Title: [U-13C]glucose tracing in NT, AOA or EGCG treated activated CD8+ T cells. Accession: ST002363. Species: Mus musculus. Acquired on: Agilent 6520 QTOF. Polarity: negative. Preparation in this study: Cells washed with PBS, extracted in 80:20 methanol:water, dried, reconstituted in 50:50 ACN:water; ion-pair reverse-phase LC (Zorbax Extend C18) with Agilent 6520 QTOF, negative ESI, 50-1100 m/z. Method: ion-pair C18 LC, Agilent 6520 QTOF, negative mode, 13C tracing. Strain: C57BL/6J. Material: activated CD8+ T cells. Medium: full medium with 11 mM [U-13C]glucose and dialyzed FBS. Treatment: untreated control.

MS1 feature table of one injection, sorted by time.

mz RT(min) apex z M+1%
667.015 1.82 3.0e3 - -
421.006 1.82 3.0e3 - -
669.024 1.82 3.0e3 - -
665.020 1.82 2.9e3 - -
741.016 1.82 2.9e3 - -
681.013 1.82 2.9e3 - -
633.017 1.82 2.8e3 - -
683.021 1.82 2.7e3 - -
725.018 1.82 2.7e3 - -
693.020 1.82 2.7e3 - -
679.020 1.82 2.7e3 - -
739.020 1.82 2.6e3 - -
773.020 1.82 2.5e3 - -
210.997 1.82 2.0e3 - -
171.064 1.82 1.9e3 - -
205.005 1.82 1.8e3 - -
815.023 1.82 1.8e3 - -
179.028 1.82 1.7e3 - -
159.066 1.82 1.7e3 - -
459.293 1.82 4.4e3 - -
591.019 1.82 4.3e3 - -
607.017 1.82 4.3e3 - -
573.021 1.82 4.2e3 - -
709.022 1.82 4.0e3 - -
599.010 1.82 3.9e3 - -
517.004 1.82 3.8e3 - -
609.024 1.82 3.8e3 - -
623.019 1.82 3.8e3 - -
593.014 1.82 3.6e3 - -
539.019 1.82 3.6e3 - -
571.016 1.82 3.5e3 - -
252.995 1.82 3.5e3 - -
687.023 1.82 3.4e3 - -
485.002 1.82 3.4e3 - -
637.021 1.82 3.4e3 - -
671.019 1.82 3.4e3 - -
745.016 1.82 3.4e3 - -
71.014 1.82 3.4e3 - -
691.022 1.82 3.3e3 - -
185.007 1.82 3.3e3 - -
